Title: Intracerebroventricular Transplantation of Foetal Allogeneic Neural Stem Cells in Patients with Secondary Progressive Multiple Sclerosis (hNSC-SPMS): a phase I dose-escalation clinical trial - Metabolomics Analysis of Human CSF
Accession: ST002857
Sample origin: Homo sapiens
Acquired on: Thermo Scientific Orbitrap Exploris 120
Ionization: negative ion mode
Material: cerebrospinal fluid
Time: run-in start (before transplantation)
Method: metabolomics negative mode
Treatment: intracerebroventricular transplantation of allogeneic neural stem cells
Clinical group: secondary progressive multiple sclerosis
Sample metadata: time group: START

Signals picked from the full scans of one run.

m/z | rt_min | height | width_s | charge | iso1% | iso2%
75.009 | 0.64 | 6.2e5 | 3 | - | - | -
193.035 | 0.64 | 3.4e5 | 3 | - | - | -
149.046 | 0.64 | 3.2e5 | 3 | - | - | -
117.019 | 0.64 | 2.8e5 | 4 | - | - | -
365.246 | 0.64 | 2.5e5 | 3 | - | - | -
836.675 | 0.64 | 2.1e5 | 2 | 3 | 95 | -
296.038 | 0.64 | 2.0e5 | 2 | - | - | -
695.333 | 0.64 | 1.9e5 | 2 | - | - | -
248.023 | 0.64 | 1.8e5 | 4 | - | - | -
160.842 | 0.64 | 1.7e5 | 2 | - | - | -
132.030 | 0.64 | 1.6e5 | 2 | - | - | -
259.013 | 0.64 | 1.6e5 | 3 | - | - | -
72.993 | 0.64 | 1.4e5 | 2 | - | - | -
230.067 | 0.64 | 1.3e5 | 4 | - | - | -
99.009 | 0.64 | 1.2e5 | 2 | - | - | -
125.946 | 0.64 | 1.0e5 | 3 | - | - | -
105.019 | 0.64 | 9.9e5 | 3 | - | - | -
497.093 | 0.64 | 8.8e5 | 5 | - | - | -
142.973 | 0.64 | 4.1e5 | 3 | - | - | -
70.946 | 0.64 | 3.9e5 | 3 | - | - | -
195.976 | 0.64 | 3.7e5 | 2 | - | - | -
72.943 | 0.64 | 3.7e5 | 3 | - | - | -
170.830 | 0.64 | 3.4e5 | 2 | - | - | -
87.973 | 0.64 | 3.2e5 | 1 | - | - | -
838.006 | 0.64 | 2.6e5 | 2 | 1 | 47 | 45
89.970 | 0.64 | 1.8e5 | 3 | - | - | -
197.973 | 0.64 | 1.6e5 | 3 | - | - | -
802.671 | 0.64 | 1.1e5 | 2 | - | - | -
692.671 | 0.64 | 9.6e4 | 1 | - | - | -
148.864 | 0.65 | 1.5e6 | 1 | - | - | -
248.966 | 0.65 | 6.6e5 | 1 | - | - | -
170.833 | 0.65 | 5.0e5 | 1 | - | - | -
307.115 | 0.65 | 1.4e5 | 3 | - | - | -
648.128 | 0.65 | 1.2e5 | 3 | 1 | 60 | -
154.934 | 0.65 | 1.1e6 | 1 | - | - | -
204.825 | 0.65 | 1.1e6 | 1 | - | - | -
182.947 | 0.65 | 9.1e5 | 1 | - | - | -
264.781 | 0.65 | 8.7e5 | 1 | - | - | -
184.944 | 0.65 | 6.1e5 | 1 | - | - | -
115.004 | 0.66 | 1.4e6 | 1 | - | - | -
390.709 | 0.66 | 9.7e5 | 1 | - | - | -
156.878 | 0.66 | 6.3e5 | 1 | - | - | -
284.775 | 0.66 | 1.4e6 | 1 | - | - | -
508.624 | 0.66 | 1.2e6 | 1 | - | - | -
332.751 | 0.66 | 1.1e6 | 1 | - | - | -
108.902 | 0.66 | 5.9e5 | 1 | - | - | -
460.648 | 0.66 | 4.8e5 | 1 | - | - | -
192.989 | 0.66 | 4.0e5 | 1 | - | - | -
260.979 | 0.67 | 7.2e5 | 1 | - | - | -
124.991 | 0.67 | 5.3e5 | 2 | - | - | -
436.852 | 0.67 | 5.0e5 | 1 | - | - | -
128.035 | 0.67 | 9.2e5 | 1 | - | - | -
205.018 | 0.67 | 7.1e5 | 1 | - | - | -
217.048 | 0.68 | 1.5e6 | 1 | - | - | -
350.963 | 0.68 | 1.2e6 | 1 | - | - | -
666.949 | 0.68 | 1.1e6 | 1 | - | - | -
219.045 | 0.68 | 4.4e5 | 1 | - | - | -
74.962 | 0.68 | 4.0e5 | 1 | - | - | -
403.021 | 0.68 | 3.8e5 | 1 | - | - | -
537.017 | 0.68 | 1.5e6 | 1 | - | - | -
177.040 | 0.68 | 1.3e6 | 1 | - | - | -
320.971 | 0.68 | 1.2e6 | 1 | - | - | -
325.125 | 0.68 | 9.5e5 | 1 | - | - | -
619.020 | 0.68 | 9.1e5 | 1 | - | - | -
267.046 | 0.68 | 8.8e5 | 1 | - | - | -
403.083 | 0.68 | 8.1e5 | 1 | - | - | -
267.072 | 0.68 | 7.6e5 | 1 | - | - | -
159.030 | 0.68 | 7.0e5 | 1 | - | - | -
632.952 | 0.68 | 6.2e5 | 1 | - | - | -
473.074 | 0.68 | 6.1e5 | 1 | - | - | -
118.051 | 0.68 | 5.7e5 | 2 | - | - | -
567.007 | 0.68 | 5.2e5 | 1 | - | - | -
213.049 | 0.68 | 4.7e5 | 1 | - | - | -
125.024 | 0.68 | 4.6e5 | 1 | - | - | -
187.038 | 0.68 | 4.5e5 | 1 | - | - | -
200.054 | 0.68 | 4.2e5 | 2 | - | - | -
276.992 | 0.68 | 4.2e5 | 2 | - | - | -
555.077 | 0.68 | 4.1e5 | 1 | - | - | -
124.002 | 0.68 | 3.8e5 | 8 | - | - | -
552.946 | 0.68 | 2.7e5 | 1 | - | - | -
357.016 | 0.68 | 2.7e5 | 1 | - | - | -
194.989 | 0.68 | 2.4e5 | 1 | - | - | -
307.065 | 0.68 | 2.4e5 | 1 | - | - | -
88.040 | 0.69 | 1.4e6 | 1 | - | - | -
739.000 | 0.69 | 1.3e6 | 1 | 1 | 22 | -
130.062 | 0.69 | 1.1e6 | 1 | - | - | -
196.073 | 0.69 | 1.1e6 | 1 | - | - | -
309.068 | 0.69 | 7.7e5 | 2 | - | - | -
376.071 | 0.69 | 6.7e5 | 1 | - | - | -
235.020 | 0.69 | 6.6e5 | 1 | - | - | -
343.062 | 0.69 | 5.3e5 | 1 | - | - | -
821.003 | 0.69 | 4.9e5 | 1 | - | - | -
298.114 | 0.69 | 3.6e5 | 1 | - | - | -
440.999 | 0.69 | 3.5e5 | 2 | - | - | -
170.044 | 0.69 | 3.1e5 | 1 | - | - | -
495.056 | 0.69 | 2.7e5 | 2 | - | - | -
649.030 | 0.69 | 2.4e5 | 5 | - | - | -
553.012 | 0.69 | 2.4e5 | 5 | - | - | -
183.027 | 0.69 | 2.3e5 | 1 | - | - | -
425.066 | 0.69 | 2.0e5 | 1 | - | - | -
577.059 | 0.69 | 1.8e5 | 1 | - | - | -
154.062 | 0.69 | 1.2e6 | 2 | - | - | -
495.006 | 0.69 | 7.1e5 | 8 | - | - | -
121.051 | 0.69 | 5.3e5 | 1 | - | - | -
642.981 | 0.69 | 5.3e5 | 4 | - | - | -
317.023 | 0.69 | 4.0e5 | 1 | - | - | -
413.053 | 0.69 | 3.9e5 | 2 | - | - | -
724.984 | 0.69 | 3.8e5 | 3 | - | - | -
167.044 | 0.69 | 3.7e5 | 3 | - | - | -
249.047 | 0.69 | 3.6e5 | 2 | - | - | -
83.025 | 0.69 | 3.2e5 | 1 | - | - | -
331.050 | 0.69 | 3.2e5 | 2 | - | - | -
256.236 | 0.69 | 1.5e5 | 4 | - | - | -
199.059 | 0.69 | 1.3e6 | 1 | - | - | -
297.119 | 0.69 | 9.7e5 | 1 | - | - | -
327.005 | 0.69 | 2.1e5 | 1 | - | - | -
112.986 | 0.70 | 1.3e6 | 2 | - | - | -
165.077 | 0.70 | 6.2e5 | 1 | - | - | -
296.135 | 0.70 | 5.6e5 | 1 | - | - | -
73.030 | 0.70 | 5.2e5 | 2 | - | - | -
398.988 | 0.70 | 2.3e5 | 4 | - | - | -
337.015 | 0.70 | 1.6e6 | 1 | - | - | -
151.026 | 0.70 | 1.4e6 | 1 | - | - | -
353.073 | 0.70 | 1.3e6 | 1 | - | - | -
83.014 | 0.70 | 1.0e6 | 1 | - | - | -
197.043 | 0.70 | 9.0e5 | 1 | - | - | -
219.015 | 0.70 | 8.6e5 | 1 | - | - | -
194.991 | 0.70 | 8.2e5 | 1 | - | - | -
211.022 | 0.70 | 7.3e5 | 1 | - | - | -
157.087 | 0.70 | 5.5e5 | 1 | - | - | -
184.059 | 0.70 | 3.1e5 | 1 | - | - | -
577.010 | 0.70 | 2.6e5 | 7 | - | - | -
171.103 | 0.70 | 2.5e5 | 1 | - | - | -
549.014 | 0.70 | 2.4e5 | 3 | - | - | -
464.960 | 0.70 | 1.4e5 | 2 | - | - | -
413.003 | 0.71 | 1.4e6 | 8 | - | - | -
153.017 | 0.71 | 6.7e5 | 2 | - | - | -
567.027 | 0.71 | 4.6e5 | 4 | - | - | -
490.972 | 0.71 | 4.5e5 | 5 | - | - | -
370.992 | 0.71 | 3.7e5 | 3 | - | - | -
590.989 | 0.71 | 2.7e5 | 3 | - | - | -
546.963 | 0.71 | 2.4e5 | 2 | - | - | -
712.984 | 0.71 | 2.1e5 | 3 | - | - | -
241.057 | 0.71 | 1.9e5 | 9 | - | - | -
688.944 | 0.71 | 1.8e5 | 2 | - | - | -
576.973 | 0.71 | 1.6e5 | 2 | - | - | -
166.994 | 0.71 | 1.4e6 | 6 | - | - | -
248.997 | 0.71 | 1.2e6 | 7 | - | - | -
560.978 | 0.71 | 1.1e6 | 8 | - | - | -
164.072 | 0.71 | 1.1e6 | 2 | - | - | -
314.969 | 0.71 | 1.0e6 | 6 | - | - | -
591.025 | 0.71 | 9.1e5 | 8 | - | - | -
246.075 | 0.71 | 4.6e5 | 2 | - | - | -
288.989 | 0.71 | 4.3e5 | 2 | - | - | -
408.969 | 0.71 | 4.3e5 | 3 | - | - | -
221.002 | 0.71 | 4.2e5 | 4 | - | - | -
682.974 | 0.71 | 3.6e5 | 6 | - | - | -
624.932 | 0.71 | 3.5e5 | 6 | - | - | -
120.032 | 0.71 | 3.3e5 | 18 | - | - | -
658.976 | 0.71 | 3.0e5 | 6 | - | - | -
654.978 | 0.71 | 2.8e5 | 4 | - | - | -
778.957 | 0.71 | 2.6e5 | 2 | - | - | -
304.940 | 0.71 | 2.5e5 | 4 | - | - | -
672.992 | 0.71 | 2.5e5 | 5 | - | - | -
706.935 | 0.71 | 2.4e5 | 7 | - | - | -
740.979 | 0.71 | 2.2e5 | 4 | - | - | -
586.933 | 0.71 | 2.2e5 | 5 | - | - | -
590.941 | 0.71 | 1.9e5 | 2 | - | - | -
316.984 | 0.71 | 1.7e5 | 4 | - | - | -
822.982 | 0.71 | 1.7e5 | 2 | - | - | -
75.009 | 0.72 | 1.4e6 | 6 | - | - | -
396.972 | 0.72 | 1.3e6 | 8 | - | - | -
84.991 | 0.72 | 1.3e6 | 7 | - | - | -
478.975 | 0.72 | 1.2e6 | 8 | - | - | -
232.966 | 0.72 | 1.0e6 | 9 | - | - | -
467.011 | 0.72 | 7.9e5 | 5 | - | - | -
504.971 | 0.72 | 7.6e5 | 6 | - | - | -
436.964 | 0.72 | 6.7e5 | 8 | - | - | -
354.961 | 0.72 | 5.8e5 | 6 | - | - | -
572.976 | 0.72 | 4.7e5 | 2 | - | - | -
525.017 | 0.72 | 3.7e5 | 4 | - | - | -
326.966 | 0.72 | 3.6e5 | 4 | - | - | -
585.965 | 0.72 | 3.6e5 | 5 | - | - | -
542.928 | 0.72 | 2.7e5 | 6 | - | - | -
626.966 | 0.72 | 2.6e5 | 3 | - | - | -
190.955 | 0.72 | 2.5e5 | 5 | - | - | -
443.014 | 0.72 | 2.5e5 | 4 | - | - | -
597.946 | 0.72 | 2.5e5 | 5 | - | - | -
630.981 | 0.72 | 2.0e5 | 4 | - | - | -
612.444 | 0.72 | 1.8e5 | 2 | - | - | -
548.978 | 0.72 | 1.8e5 | 2 | - | - | -
452.996 | 0.72 | 1.6e5 | 2 | - | - | -
236.065 | 0.72 | 1.6e5 | 3 | - | - | -
314.078 | 0.72 | 1.5e5 | 2 | - | - | -
346.974 | 0.72 | 1.4e5 | 2 | - | - | -
71.011 | 0.72 | 7.7e5 | 4 | - | - | -
884.957 | 0.72 | 6.0e5 | 7 | - | - | -
544.964 | 0.72 | 3.2e5 | 4 | - | - | -
517.956 | 0.72 | 3.0e5 | 7 | - | - | -
529.940 | 0.72 | 2.8e5 | 2 | - | - | -
342.997 | 0.72 | 2.0e5 | 3 | - | - | -
556.944 | 0.73 | 1.3e6 | 5 | - | - | -
696.989 | 0.73 | 1.3e6 | 8 | - | - | -
577.949 | 0.73 | 1.2e6 | 6 | - | - | -
802.953 | 0.73 | 9.7e5 | 7 | - | - | -
671.933 | 0.73 | 8.9e5 | 6 | 1 | 28 | -
100.986 | 0.73 | 7.9e5 | 12 | - | - | -
548.957 | 0.73 | 5.7e5 | 8 | - | - | -
584.939 | 0.73 | 5.1e5 | 6 | - | - | -
720.893 | 0.73 | 2.8e5 | 7 | - | - | -
596.937 | 0.73 | 2.8e5 | 4 | - | - | -
916.847 | 0.73 | 2.2e5 | 5 | - | - | -
553.947 | 0.73 | 2.0e5 | 3 | - | - | -
248.985 | 0.73 | 1.8e5 | 3 | - | - | -
764.976 | 0.73 | 1.6e5 | 3 | - | - | -
630.932 | 0.73 | 9.8e5 | 6 | - | - | -
536.948 | 0.73 | 7.9e5 | 6 | - | - | -
600.971 | 0.73 | 5.9e5 | 8 | - | - | -
683.914 | 0.73 | 5.1e5 | 6 | - | - | -
667.939 | 0.73 | 4.8e5 | 6 | 1 | 46 | -
656.911 | 0.73 | 3.0e5 | 6 | - | - | -
812.898 | 0.73 | 2.8e5 | 2 | - | - | -
429.023 | 0.73 | 2.5e5 | 7 | - | - | -
537.450 | 0.73 | 2.2e5 | 6 | - | - | -
758.908 | 0.73 | 2.1e5 | 5 | - | - | -
412.992 | 0.73 | 1.9e5 | 8 | - | - | -
534.987 | 0.73 | 1.7e5 | 3 | - | - | -
397.975 | 0.73 | 1.5e5 | 3 | - | - | -
691.929 | 0.73 | 1.3e5 | 2 | - | - | -
142.996 | 0.74 | 5.7e5 | 7 | - | - | -
580.905 | 0.74 | 5.0e5 | 5 | - | - | -
601.911 | 0.74 | 4.7e5 | 4 | - | - | -
581.915 | 0.74 | 4.3e5 | 4 | - | - | -
673.950 | 0.74 | 4.0e5 | 6 | - | - | -
686.870 | 0.74 | 3.4e5 | 5 | - | - | -
736.924 | 0.74 | 2.4e5 | 7 | - | - | -
676.905 | 0.74 | 2.2e5 | 6 | - | - | -
524.939 | 0.74 | 2.1e5 | 7 | - | - | -
161.100 | 0.74 | 1.9e5 | 3 | - | - | -
122.968 | 0.74 | 1.8e5 | 2 | - | - | -
247.985 | 0.74 | 5.5e5 | 6 | - | - | -
619.453 | 0.74 | 4.5e5 | 3 | - | - | -
85.029 | 0.74 | 4.1e5 | 2 | - | - | -
558.455 | 0.74 | 3.9e5 | 6 | - | - | -
769.881 | 0.74 | 3.4e5 | 4 | - | - | -
603.928 | 0.74 | 3.2e5 | 6 | - | - | -
638.919 | 0.74 | 2.5e5 | 6 | - | - | -
509.944 | 0.74 | 2.4e5 | 6 | - | - | -
729.886 | 0.74 | 1.9e5 | 4 | - | - | -
974.889 | 0.74 | 1.6e5 | 4 | - | - | -
338.930 | 0.74 | 1.5e5 | 2 | - | - | -
653.446 | 0.74 | 1.4e5 | 3 | - | - | -
91.022 | 0.74 | 1.3e6 | 6 | - | - | -
164.978 | 0.74 | 5.7e5 | 6 | - | - | -
614.929 | 0.74 | 4.2e5 | 7 | - | - | -
495.946 | 0.74 | 4.2e5 | 5 | - | - | -
644.929 | 0.74 | 3.7e5 | 6 | - | - | -
198.976 | 0.74 | 1.3e5 | 2 | - | - | -
560.909 | 0.75 | 3.6e5 | 5 | - | - | -
690.903 | 0.75 | 3.3e5 | 7 | - | - | -
544.935 | 0.75 | 3.1e5 | 5 | - | - | -
582.922 | 0.75 | 2.8e5 | 7 | - | - | -
487.931 | 0.75 | 2.7e5 | 5 | - | - | -
631.433 | 0.75 | 2.6e5 | 6 | - | - | -
753.908 | 0.75 | 2.4e5 | 4 | - | - | -
909.925 | 0.75 | 2.3e5 | 6 | - | - | -
766.419 | 0.75 | 2.2e5 | 4 | - | - | -
859.873 | 0.75 | 1.9e5 | 4 | - | - | -
594.948 | 0.75 | 1.8e5 | 2 | - | - | -
709.892 | 0.75 | 1.7e5 | 1 | - | - | -
434.949 | 0.75 | 1.5e6 | 8 | - | - | -
704.919 | 0.75 | 1.5e6 | 6 | - | - | -
662.909 | 0.75 | 8.4e5 | 6 | - | - | -
518.967 | 0.75 | 7.6e5 | 7 | - | - | -
493.994 | 0.75 | 7.6e5 | 8 | 1 | 24 | -
744.912 | 0.75 | 7.3e5 | 7 | - | - | -
540.913 | 0.75 | 7.1e5 | 8 | - | - | -
442.993 | 0.75 | 7.1e5 | 8 | - | - | -
426.961 | 0.75 | 7.1e5 | 8 | - | - | -
589.930 | 0.75 | 7.0e5 | 6 | 2 | 40 | -
728.880 | 0.75 | 6.4e5 | 7 | - | - | -
548.929 | 0.75 | 5.7e5 | 4 | - | - | -
724.915 | 0.75 | 5.1e5 | 6 | - | - | -
642.912 | 0.75 | 4.8e5 | 5 | - | - | -
606.942 | 0.75 | 4.7e5 | 6 | - | - | -
646.877 | 0.75 | 4.3e5 | 8 | - | - | -
685.931 | 0.75 | 4.0e5 | 6 | - | - | -
507.927 | 0.75 | 3.7e5 | 5 | - | - | -
768.873 | 0.75 | 3.7e5 | 4 | - | - | -
597.917 | 0.75 | 3.6e5 | 4 | - | - | -
738.914 | 0.75 | 3.2e5 | 6 | - | - | -
834.845 | 0.75 | 3.1e5 | 5 | - | - | -
611.437 | 0.75 | 3.0e5 | 6 | - | - | -
818.899 | 0.75 | 2.8e5 | 6 | - | - | -
138.999 | 0.75 | 2.8e5 | 5 | - | - | -
578.451 | 0.75 | 2.7e5 | 5 | - | - | -
671.905 | 0.75 | 2.6e5 | 6 | - | - | -
842.888 | 0.75 | 2.6e5 | 7 | - | - | -
654.921 | 0.75 | 2.5e5 | 6 | - | - | -
818.927 | 0.75 | 2.4e5 | 8 | - | - | -
826.858 | 0.75 | 2.3e5 | 6 | - | - | -
635.904 | 0.75 | 2.2e5 | 6 | - | - | -
799.404 | 0.75 | 2.0e5 | 4 | - | - | -
183.014 | 0.75 | 1.7e5 | 2 | - | - | -
762.961 | 0.76 | 1.3e6 | 7 | - | - | -
622.916 | 0.76 | 1.3e6 | 7 | - | - | -
606.971 | 0.76 | 1.2e6 | 6 | - | - | -
182.989 | 0.76 | 1.1e6 | 6 | - | - | -
720.950 | 0.76 | 1.0e6 | 7 | - | - | -
868.925 | 0.76 | 9.8e5 | 6 | - | - | -
508.964 | 0.76 | 8.8e5 | 7 | - | - | -
826.915 | 0.76 | 7.2e5 | 6 | - | - | -
264.016 | 0.76 | 7.0e5 | 7 | - | - | -
663.918 | 0.76 | 6.7e5 | 6 | 1 | 55 | -
466.954 | 0.76 | 5.3e5 | 8 | - | - | -
533.986 | 0.76 | 5.0e5 | 6 | - | - | -
765.917 | 0.76 | 5.0e5 | 5 | - | - | -
798.903 | 0.76 | 4.8e5 | 5 | - | - | -
675.898 | 0.76 | 4.3e5 | 6 | - | - | -
741.956 | 0.76 | 4.2e5 | 6 | - | - | -
757.901 | 0.76 | 4.2e5 | 5 | - | - | -
777.897 | 0.76 | 4.1e5 | 3 | - | - | -
599.457 | 0.76 | 4.1e5 | 7 | - | - | -
787.927 | 0.76 | 3.6e5 | 6 | - | - | -
573.956 | 0.76 | 3.6e5 | 5 | - | - | -
640.458 | 0.76 | 3.5e5 | 4 | - | - | -
369.980 | 0.76 | 3.5e5 | 7 | - | - | -
847.921 | 0.76 | 2.9e5 | 6 | - | - | -
570.435 | 0.76 | 2.8e5 | 5 | - | - | -
630.903 | 0.76 | 2.8e5 | 6 | - | - | -
562.926 | 0.76 | 2.6e5 | 6 | - | - | -
664.419 | 0.76 | 2.6e5 | 5 | - | - | -
654.893 | 0.76 | 2.6e5 | 5 | - | - | -
760.886 | 0.76 | 2.4e5 | 6 | - | - | -
722.461 | 0.76 | 2.4e5 | 3 | - | - | -
904.867 | 0.76 | 2.2e5 | 4 | - | - | -
806.890 | 0.76 | 2.1e5 | 4 | - | - | -
721.919 | 0.76 | 2.0e5 | 3 | - | - | -
687.878 | 0.76 | 1.9e5 | 2 | - | - | -
643.414 | 0.76 | 1.7e5 | 4 | - | - | -
157.123 | 0.76 | 1.4e5 | 3 | - | - | -
565.969 | 0.76 | 1.2e6 | 6 | - | - | -
524.967 | 0.76 | 7.6e5 | 6 | 2 | 37 | -
528.932 | 0.76 | 7.4e5 | 6 | - | - | -
716.900 | 0.76 | 5.0e5 | 4 | - | - | -
278.986 | 0.76 | 4.1e5 | 8 | - | - | -
546.474 | 0.76 | 3.1e5 | 6 | - | - | -
634.897 | 0.76 | 3.1e5 | 5 | - | - | -
772.906 | 0.76 | 2.6e5 | 7 | - | - | -
650.899 | 0.76 | 2.6e5 | 5 | - | - | -
577.921 | 0.76 | 2.5e5 | 6 | - | - | -
705.421 | 0.76 | 2.4e5 | 6 | - | - | -
593.895 | 0.76 | 2.3e5 | 4 | - | - | -
697.911 | 0.76 | 2.2e5 | 6 | - | - | -
724.886 | 0.76 | 2.0e5 | 3 | - | - | -
707.875 | 0.76 | 1.9e5 | 3 | - | - | -
608.901 | 0.76 | 1.8e5 | 5 | - | - | -
900.930 | 0.76 | 1.8e5 | 4 | - | - | -
569.934 | 0.77 | 8.4e5 | 6 | 1 | 42 | -
810.883 | 0.77 | 7.3e5 | 6 | - | - | -
713.436 | 0.77 | 3.0e5 | 6 | - | - | -
850.876 | 0.77 | 3.0e5 | 6 | - | - | -
602.412 | 0.77 | 1.7e5 | 2 | - | - | -
712.935 | 0.77 | 7.5e5 | 6 | - | - | -
611.943 | 0.77 | 4.7e5 | 6 | - | - | -
660.454 | 0.77 | 3.7e5 | 4 | - | - | -
695.894 | 0.77 | 2.9e5 | 6 | - | - | -
880.906 | 0.77 | 2.8e5 | 6 | - | - | -
517.453 | 0.77 | 2.4e5 | 6 | - | - | -
127.038 | 0.77 | 2.3e5 | 8 | - | - | -
505.473 | 0.77 | 2.1e5 | 4 | - | - | -
689.447 | 0.77 | 1.9e5 | 2 | - | - | -
789.879 | 0.77 | 1.6e5 | 5 | - | - | -
676.399 | 0.77 | 1.5e5 | 2 | - | - | -
672.937 | 0.77 | 1.4e5 | 3 | - | - | -
557.953 | 0.78 | 1.2e6 | 6 | 1 | 43 | -
591.947 | 0.78 | 5.3e5 | 7 | - | - | -
696.932 | 0.78 | 4.8e5 | 6 | - | - | -
483.966 | 0.78 | 4.3e5 | 6 | - | - | -
566.470 | 0.78 | 3.7e5 | 6 | - | - | -
884.899 | 0.78 | 3.5e5 | 5 | - | - | -
618.923 | 0.78 | 3.0e5 | 7 | - | - | -
859.901 | 0.78 | 2.9e5 | 5 | - | - | -
749.944 | 0.78 | 2.2e5 | 2 | - | - | -
725.418 | 0.78 | 2.0e5 | 2 | - | - | -
532.955 | 0.78 | 1.9e5 | 3 | - | - | -
623.417 | 0.78 | 1.8e5 | 5 | - | - | -
618.951 | 0.78 | 1.2e6 | 6 | 1 | 12 | -
651.937 | 0.78 | 1.0e6 | 6 | 1 | 43 | -
360.989 | 0.78 | 7.9e5 | 8 | - | - | -
575.997 | 0.78 | 6.6e5 | 7 | - | - | -
599.960 | 0.78 | 6.5e5 | 6 | - | - | -
892.886 | 0.78 | 5.7e5 | 6 | - | - | -
806.919 | 0.78 | 4.5e5 | 2 | - | - | -
565.940 | 0.78 | 3.7e5 | 1 | - | - | -
623.922 | 0.78 | 3.7e5 | 5 | - | - | -
693.945 | 0.78 | 3.5e5 | 6 | - | - | -
712.906 | 0.78 | 2.8e5 | 5 | - | - | -
763.965 | 0.78 | 2.7e5 | 7 | - | - | -
717.907 | 0.78 | 2.5e5 | 4 | - | - | -
